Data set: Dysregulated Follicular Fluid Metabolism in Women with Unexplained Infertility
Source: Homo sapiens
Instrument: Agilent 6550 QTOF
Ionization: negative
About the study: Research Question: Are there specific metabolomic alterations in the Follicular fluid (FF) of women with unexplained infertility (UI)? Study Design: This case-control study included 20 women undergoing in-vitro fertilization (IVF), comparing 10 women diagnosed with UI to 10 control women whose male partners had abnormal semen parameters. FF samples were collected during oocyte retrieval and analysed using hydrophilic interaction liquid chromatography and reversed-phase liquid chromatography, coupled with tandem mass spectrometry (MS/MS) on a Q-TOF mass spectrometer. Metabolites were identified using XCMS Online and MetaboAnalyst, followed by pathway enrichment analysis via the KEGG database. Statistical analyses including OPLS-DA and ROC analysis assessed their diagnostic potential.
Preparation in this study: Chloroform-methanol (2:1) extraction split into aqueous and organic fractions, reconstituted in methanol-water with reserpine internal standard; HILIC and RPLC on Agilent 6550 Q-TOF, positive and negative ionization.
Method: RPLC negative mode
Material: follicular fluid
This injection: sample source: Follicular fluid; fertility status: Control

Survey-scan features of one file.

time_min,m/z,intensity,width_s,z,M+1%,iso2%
13.31,835.021,3.0e3,301,-,-,-
13.31,913.024,2.7e3,308,-,-,-
13.31,991.028,2.1e3,155,-,-,-
13.31,195.003,2.0e3,23,-,-,-
13.35,245.000,4.0e3,109,-,-,-
13.35,649.011,3.8e3,299,-,-,-
13.35,853.021,3.1e3,294,-,-,-
13.35,841.021,3.1e3,304,-,-,-
13.35,813.019,3.0e3,292,-,-,-
13.35,983.027,2.4e3,312,-,-,-
13.35,267.147,1.7e3,41,-,-,-
13.40,202.993,3.6e3,299,-,-,-
13.40,865.022,3.1e3,222,-,-,-
13.40,939.023,2.6e3,248,-,-,-
13.40,967.028,2.4e3,308,-,-,-
13.40,802.550,1.6e3,20,-,-,-
13.41,701.014,4.0e3,293,-,-,-
13.41,671.010,3.8e3,295,-,-,-
13.41,190.993,3.7e3,262,-,-,-
13.41,222.998,3.5e3,24,-,-,-
13.41,857.021,3.0e3,304,-,-,-
13.41,971.027,2.4e3,299,-,-,-
13.43,765.018,3.5e3,293,-,-,-
13.43,238.993,3.1e3,101,-,-,-
13.43,897.024,2.7e3,299,-,-,-
13.43,923.025,2.6e3,304,-,-,-
13.43,943.026,2.5e3,299,-,-,-
13.50,729.015,3.8e3,295,-,-,-
13.50,845.017,3.0e3,304,-,-,-
13.54,953.026,2.6e3,308,-,-,-
13.62,256.993,3.5e3,108,-,-,-
13.62,735.015,3.5e3,301,-,-,-
13.62,861.021,3.0e3,294,-,-,-
13.62,112.985,2.1e3,214,-,-,-
13.62,169.008,2.1e3,240,-,-,-
13.68,775.017,3.4e3,295,-,-,-
13.73,152.996,3.1e3,268,-,-,-
13.73,925.024,2.7e3,289,-,-,-
13.73,508.338,1.9e3,167,-,-,-
13.77,667.016,3.8e3,297,-,-,-
13.77,705.013,3.8e3,304,-,-,-
13.77,510.882,1.6e3,105,-,-,-
13.81,260.993,3.7e3,30,-,-,-
13.81,873.023,3.1e3,304,-,-,-
13.81,326.025,1.6e3,47,-,-,-
13.85,194.988,3.7e3,138,-,-,-
13.85,288.998,3.6e3,271,-,-,-
13.85,769.015,3.6e3,299,-,-,-
13.85,223.020,2.6e3,192,-,-,-
13.85,975.027,2.4e3,295,-,-,-
13.92,188.997,2.5e3,258,-,-,-
13.97,233.001,3.6e3,58,-,-,-
13.97,203.797,1.5e3,36,-,-,-
13.97,167.018,1.5e3,18,-,-,-
14.01,852.490,1.7e3,186,-,-,-
14.01,104.994,1.5e3,29,-,-,-
14.05,695.010,3.9e3,304,-,-,-
14.05,791.018,3.3e3,297,-,-,-
14.05,809.019,3.1e3,317,-,-,-
14.05,176.996,2.6e3,289,-,-,-
14.05,989.025,2.3e3,221,-,-,-
14.05,185.001,2.0e3,75,-,-,-
14.11,803.019,3.3e3,299,-,-,-
14.13,859.022,2.9e3,304,-,-,-
14.13,795.535,2.8e3,279,1,67,-
14.13,379.080,2.4e3,250,-,-,-
14.18,919.024,2.5e3,280,-,-,-
14.18,383.141,1.6e3,16,-,-,-
14.18,162.018,1.5e3,34,-,-,-
14.23,198.995,3.6e3,109,-,-,-
14.23,206.996,2.3e3,22,-,-,-
14.23,260.780,2.0e3,28,-,-,-
14.28,731.012,3.6e3,294,-,-,-
14.28,787.017,3.4e3,293,-,-,-
14.30,749.015,3.3e3,301,-,-,-
14.33,889.021,2.8e3,310,-,-,-
14.33,238.996,2.6e3,25,-,-,-
14.33,183.004,2.1e3,74,-,-,-
14.33,191.013,1.8e3,36,-,-,-
14.39,833.020,3.3e3,304,-,-,-
14.39,267.146,1.6e3,49,-,-,-
14.39,802.550,1.6e3,109,-,-,-
14.46,256.991,3.3e3,14,-,-,-
14.46,840.528,2.9e3,227,-,-,-
14.46,995.026,2.2e3,258,-,-,-
14.46,991.028,2.1e3,142,-,-,-
14.46,158.987,2.0e3,234,-,-,-
14.46,369.127,1.6e3,15,-,-,-
14.46,323.105,1.3e3,11,-,-,-
14.48,761.016,3.6e3,304,-,-,-
14.48,210.998,3.5e3,271,-,-,-
14.48,763.016,3.5e3,304,-,-,-
14.48,234.997,3.4e3,276,-,-,-
14.48,165.016,1.5e3,27,-,-,-
14.49,128.995,3.4e3,273,-,-,-
14.49,955.027,2.5e3,289,-,-,-
14.51,140.994,3.7e3,300,-,-,-
14.51,197.000,3.6e3,218,-,-,-
14.51,825.019,3.2e3,295,-,-,-
14.51,883.022,3.1e3,304,-,-,-
14.51,260.784,2.6e3,95,-,-,-
14.51,141.889,1.5e3,40,-,-,-
14.51,147.004,1.4e3,24,-,-,-
14.57,689.012,4.1e3,280,-,-,-
14.57,753.015,3.6e3,302,-,-,-
14.57,819.542,2.7e3,256,-,-,-
14.63,841.532,1.5e3,78,-,-,-
14.67,951.025,2.6e3,299,-,-,-
14.67,239.010,1.9e3,34,-,-,-
14.67,145.007,1.4e3,19,-,-,-
14.69,903.024,2.7e3,299,-,-,-
14.69,878.512,1.7e3,144,-,-,-
14.71,773.016,3.4e3,304,-,-,-
14.71,256.993,3.4e3,129,-,-,-
14.71,602.526,3.0e3,245,-,-,-
14.71,152.877,2.5e3,82,-,-,-
14.71,993.028,2.3e3,293,-,-,-
14.76,233.001,3.4e3,38,-,-,-
14.76,842.536,2.1e3,256,-,-,-
14.83,927.025,2.7e3,314,-,-,-
14.83,935.026,2.5e3,299,-,-,-
14.83,157.862,2.0e3,33,-,-,-
14.83,173.001,1.9e3,208,-,-,-
14.83,210.841,1.6e3,79,-,-,-
14.85,231.002,4.1e3,56,-,-,-
14.85,270.999,3.0e3,24,-,-,-
14.85,933.025,2.7e3,304,-,-,-
14.85,266.799,2.4e3,87,-,-,-
14.85,323.105,1.5e3,14,-,-,-
14.90,893.023,2.9e3,295,-,-,-
14.90,985.027,2.5e3,293,-,-,-
14.90,207.004,2.5e3,65,-,-,-
14.90,397.224,1.6e3,81,-,-,-
14.95,142.992,3.4e3,262,-,-,-
14.95,373.080,2.5e3,226,-,-,-
14.95,383.142,1.7e3,48,-,-,-
15.03,981.029,2.3e3,178,-,-,-
15.07,843.020,3.0e3,297,-,-,-
15.07,977.033,2.1e3,40,-,-,-
15.13,959.027,2.4e3,290,-,-,-
15.13,369.126,1.4e3,55,-,-,-
15.13,138.919,1.3e3,31,-,-,-
15.22,827.020,3.3e3,294,-,-,-
15.23,885.023,3.1e3,299,-,-,-
15.23,239.010,1.7e3,50,-,-,-
15.32,629.555,1.9e3,187,-,-,-
15.38,222.996,3.9e3,230,-,-,-
15.38,154.869,3.9e3,153,-,-,-
15.38,767.017,3.2e3,304,-,-,-
15.38,267.147,2.0e3,86,-,-,-
15.38,381.228,1.7e3,30,-,-,-
15.42,258.992,3.6e3,22,-,-,-
15.42,799.019,3.2e3,294,-,-,-
15.42,164.996,2.7e3,273,-,-,-
15.42,195.003,1.8e3,25,-,-,-
15.43,104.995,1.8e3,43,-,-,-
15.43,185.001,1.7e3,48,-,-,-
15.59,742.537,1.2e3,13,-,-,-
15.61,291.004,3.6e3,17,-,-,-
15.74,574.494,3.0e3,255,-,-,-
15.77,174.998,2.2e3,253,-,-,-
15.79,152.874,3.8e3,110,-,-,-
15.79,245.001,3.6e3,89,-,-,-
15.79,807.019,3.4e3,293,-,-,-
15.79,911.025,2.7e3,308,-,-,-
15.79,848.643,2.1e3,77,-,-,-
15.79,204.824,1.4e3,36,-,-,-
15.79,345.085,1.2e3,13,-,-,-
15.84,233.001,3.7e3,81,-,-,-
15.84,206.995,2.5e3,20,-,-,-
15.91,969.027,2.5e3,299,-,-,-
15.91,510.883,1.4e3,57,-,-,-
15.97,865.022,2.8e3,95,-,-,-
15.97,167.017,1.5e3,42,-,-,-
15.97,165.836,1.2e3,29,-,-,-
15.99,198.995,3.2e3,103,-,-,-
15.99,210.841,1.6e3,36,-,-,-
16.08,418.071,1.5e3,42,-,-,-
16.14,291.004,3.8e3,22,-,-,-
16.14,206.988,3.0e3,29,-,-,-
16.14,260.783,2.9e3,102,-,-,-
16.14,185.001,1.6e3,53,-,-,-
16.19,727.015,3.9e3,304,-,-,-
16.19,973.028,2.2e3,307,-,-,-
16.26,270.796,3.0e3,176,-,-,-
16.26,207.004,2.3e3,29,-,-,-
16.26,628.558,2.0e3,229,-,-,-
16.28,759.016,3.3e3,301,-,-,-
16.28,150.886,2.8e3,191,-,-,-
16.28,915.025,2.7e3,239,-,-,-
16.32,264.779,3.9e3,186,-,-,-
16.32,937.025,2.6e3,299,-,-,-
16.32,266.797,2.5e3,75,-,-,-
16.32,891.018,2.5e3,41,-,-,-
16.32,320.740,2.1e3,156,-,-,-
16.32,322.737,1.9e3,117,-,-,-
16.36,745.012,3.5e3,105,-,-,-
16.36,877.023,2.8e3,292,-,-,-
16.36,206.996,2.6e3,36,-,-,-
16.44,793.018,3.6e3,279,-,-,-
16.44,166.992,3.5e3,271,-,-,-
16.44,779.018,3.5e3,293,-,-,-
16.44,829.020,3.5e3,290,-,-,-
16.44,837.017,3.1e3,304,-,-,-
16.44,819.019,3.0e3,304,-,-,-
16.44,238.996,2.8e3,49,-,-,-
16.44,132.990,2.7e3,283,-,-,-
16.44,957.026,2.6e3,296,-,-,-
16.44,979.027,2.6e3,293,-,-,-
16.44,947.025,2.5e3,293,-,-,-
16.44,963.025,2.4e3,68,-,-,-
16.44,997.025,2.3e3,52,-,-,-
16.44,144.991,1.9e3,216,-,-,-
16.44,204.823,1.4e3,52,-,-,-
16.52,212.997,3.7e3,265,-,-,-
16.52,182.988,3.6e3,265,-,-,-
16.52,168.990,3.6e3,255,-,-,-
16.52,383.141,3.1e3,37,-,-,-
16.52,397.223,2.6e3,38,-,-,-
16.52,183.004,2.4e3,77,-,-,-
16.61,138.919,2.4e3,83,-,-,-
16.61,157.862,2.0e3,81,-,-,-
16.61,140.917,1.9e3,33,-,-,-
16.61,314.723,1.8e3,26,-,-,-
16.68,200.804,4.0e3,28,-,-,-
16.68,115.919,3.7e3,181,-,-,-
16.68,203.798,3.2e3,33,-,-,-
16.68,221.849,2.4e3,13,-,-,-
16.68,126.903,1.8e3,18,-,-,-
16.72,116.927,3.6e3,27,-,-,-
16.72,848.635,3.1e3,70,-,-,-
16.72,850.650,1.8e3,93,-,-,-
16.72,165.835,1.7e3,31,-,-,-
16.78,819.610,2.1e3,89,-,-,-
16.78,796.540,2.1e3,12,-,-,-
16.78,802.553,2.0e3,14,-,-,-
16.78,846.629,1.9e3,38,-,-,-
16.78,822.624,1.7e3,12,-,-,-
16.78,765.560,1.4e3,14,-,-,-
16.78,838.942,1.4e3,12,-,-,-
16.82,687.541,1.5e3,12,-,-,-
16.87,735.516,1.5e3,15,-,-,-
16.87,198.992,1.3e3,15,-,-,-
16.91,568.358,1.6e3,16,-,-,-
16.91,437.004,1.6e3,11,-,-,-
16.91,616.284,1.0e3,15,-,-,-
16.91,268.796,6.5e2,33,-,-,-
16.97,506.321,3.2e3,21,1,21,-
16.97,588.257,2.6e3,18,1,26,59
16.97,528.300,2.4e3,16,1,40,-
16.97,143.886,2.0e3,45,-,-,-
16.97,110.906,1.8e3,60,-,-,-
16.97,602.298,1.5e3,13,-,-,-
16.97,255.230,1.3e3,18,-,-,-
16.97,640.197,1.1e3,9,-,-,-
16.97,338.993,9.8e2,17,-,-,-
16.97,612.257,8.8e2,10,-,-,-
16.97,502.267,7.2e2,13,-,-,-
17.01,564.327,1.2e3,16,-,-,-
17.01,154.060,9.4e2,12,-,-,-
17.01,614.261,7.0e2,17,-,-,-
17.01,279.230,6.8e2,12,-,-,-
17.01,604.299,6.5e2,11,-,-,-
17.05,141.888,2.7e3,53,-,-,-
17.05,280.987,1.2e3,17,-,-,-
17.05,224.060,1.1e3,22,-,-,-
17.05,108.900,9.1e2,15,-,-,-
17.05,137.024,5.2e2,24,-,-,-
17.05,452.275,4.7e2,11,-,-,-
17.05,225.843,4.5e2,15,-,-,-
17.05,167.018,4.1e2,14,-,-,-
17.07,516.988,5.3e2,10,-,-,-
17.07,191.815,5.2e2,20,-,-,-
17.07,265.849,4.5e2,8,-,-,-
17.07,154.964,4.0e2,12,-,-,-
17.08,242.984,1.1e3,23,-,-,-
17.08,281.246,4.4e2,12,-,-,-
17.08,104.994,3.9e2,21,-,-,-
17.13,246.071,5.4e2,8,-,-,-
17.13,118.898,4.1e2,18,-,-,-
17.14,244.984,7.8e2,7,-,-,-
17.16,206.821,5.4e2,9,-,-,-
17.16,142.914,5.2e2,12,-,-,-
17.18,344.998,6.1e2,16,-,-,-
17.18,308.994,5.4e2,12,-,-,-
17.18,431.004,4.7e2,5,-,-,-
17.19,212.995,7.2e2,12,-,-,-
17.19,270.795,3.3e2,16,-,-,-
17.21,145.883,4.3e2,17,-,-,-
17.21,233.799,2.6e2,14,-,-,-
17.23,132.867,4.0e3,41,-,-,-
17.23,207.002,6.9e2,7,-,-,-
17.23,263.850,5.8e2,38,-,-,-
17.23,143.864,5.2e2,30,-,-,-
17.23,175.932,3.9e2,5,-,-,-
17.23,288.997,3.8e2,9,-,-,-
17.24,118.028,7.3e2,39,-,-,-
17.24,185.001,4.9e2,14,-,-,-
17.26,260.780,6.8e2,10,-,-,-
17.26,191.016,4.0e2,8,-,-,-
17.26,138.858,3.8e2,11,-,-,-
17.28,198.952,9.4e2,22,-,-,-
17.28,334.992,6.4e2,11,-,-,-
17.28,236.994,5.6e2,11,-,-,-
17.28,121.028,4.3e2,21,-,-,-
17.28,349.005,4.2e2,11,-,-,-
17.28,167.014,4.2e2,8,-,-,-
17.28,350.990,3.7e2,7,-,-,-
17.28,279.228,2.9e2,11,-,-,-
17.28,125.000,2.4e2,8,-,-,-
17.31,208.982,5.8e2,14,-,-,-
17.31,155.918,4.5e2,10,-,-,-
17.31,126.878,2.9e2,9,-,-,-
17.33,299.010,5.5e2,10,-,-,-
17.33,250.997,5.2e2,9,-,-,-
17.34,230.988,7.3e2,13,-,-,-
17.34,171.839,5.1e2,11,-,-,-
17.36,178.922,1.9e3,10,-,-,-
17.36,252.990,6.6e2,5,-,-,-
17.36,164.996,5.4e2,7,-,-,-
17.36,266.798,4.6e2,8,-,-,-
17.38,202.924,7.8e2,10,-,-,-
17.38,184.955,6.4e2,6,-,-,-
17.38,330.981,4.7e2,6,-,-,-
17.38,167.832,4.2e2,30,-,-,-
17.39,156.919,2.1e3,10,-,-,-
17.39,136.861,1.6e3,42,-,-,-
17.39,212.892,1.4e3,42,-,-,-
17.39,200.959,5.2e2,11,-,-,-
17.39,164.920,5.0e2,6,-,-,-
17.39,186.953,4.1e2,5,-,-,-
17.41,176.924,3.0e3,14,1,20,-
17.41,140.949,2.7e3,14,-,-,-
17.41,148.889,2.3e3,17,-,-,-
17.41,131.935,1.4e3,16,-,-,-
17.41,133.932,8.9e2,12,-,-,-
17.41,202.922,6.2e2,19,-,-,-
17.41,196.985,4.6e2,13,-,-,-
17.41,265.848,4.2e2,18,-,-,-
17.43,158.918,3.1e3,30,-,-,-
17.43,192.890,2.2e3,25,-,-,-
17.43,178.882,1.7e3,17,-,-,-
17.43,168.849,1.5e3,15,-,-,-
17.43,136.912,1.2e3,23,-,-,-
17.43,158.953,8.0e2,6,-,-,-
17.43,196.890,6.5e2,7,-,-,-
17.43,191.899,5.2e2,6,-,-,-
17.43,147.905,3.7e2,6,-,-,-
17.44,134.916,3.9e3,33,-,-,-
17.44,190.889,2.5e3,18,-,-,-
17.44,228.862,2.2e3,19,-,-,-
17.44,226.865,1.9e3,23,-,-,-
17.44,176.885,1.5e3,16,-,-,-
17.44,194.893,1.3e3,18,-,-,-
17.44,272.904,6.8e2,6,-,-,-
17.44,222.847,5.3e2,12,-,-,-
17.44,186.874,4.6e2,29,-,-,-
17.44,250.994,3.8e2,6,-,-,-
17.44,193.896,3.1e2,7,-,-,-
17.46,139.953,8.7e2,13,-,-,-
17.46,186.912,5.3e2,9,-,-,-
17.46,149.901,4.8e2,7,-,-,-
17.46,236.932,4.0e2,11,-,-,-
17.48,238.892,5.9e2,26,-,-,-
17.48,225.844,4.8e2,10,-,-,-
17.48,181.837,3.6e2,16,-,-,-
17.48,178.956,2.8e2,8,-,-,-
17.51,122.892,6.8e2,30,-,-,-
17.51,141.867,6.2e2,23,-,-,-
17.51,296.949,5.9e2,31,-,-,-
17.51,216.924,4.6e2,10,-,-,-
17.53,168.947,1.7e3,27,-,-,-
17.53,205.837,1.0e3,37,-,-,-
17.53,230.860,8.8e2,20,-,-,-
17.53,127.869,5.2e2,26,-,-,-
17.53,222.843,5.0e2,25,-,-,-
17.53,178.832,3.4e2,7,-,-,-
17.53,121.026,2.8e2,16,-,-,-
17.54,200.918,1.1e3,32,-,-,-
17.54,179.839,9.8e2,35,-,-,-
17.54,264.779,4.4e2,5,-,-,-
17.54,193.930,4.0e2,11,-,-,-
17.56,182.952,1.0e3,31,-,-,-
17.56,312.909,3.6e2,7,-,-,-
17.56,278.938,2.7e2,7,-,-,-
17.58,210.896,3.4e3,27,-,-,-
17.58,114.953,1.1e3,25,-,-,-
17.58,157.860,8.6e2,31,-,-,-
17.58,200.961,7.6e2,21,-,-,-
17.59,170.943,1.9e3,39,-,-,-
17.59,186.871,6.6e2,17,-,-,-
17.59,209.832,5.7e2,10,-,-,-
17.59,159.844,5.1e2,6,-,-,-
17.59,122.983,5.0e2,16,-,-,-
17.59,246.924,3.5e2,11,-,-,-
17.61,172.924,3.2e3,37,-,-,-
17.61,154.956,1.4e3,19,-,-,-
17.61,218.928,1.3e3,37,-,-,-
17.61,144.944,1.3e3,43,-,-,-
17.61,207.834,9.1e2,29,-,-,-
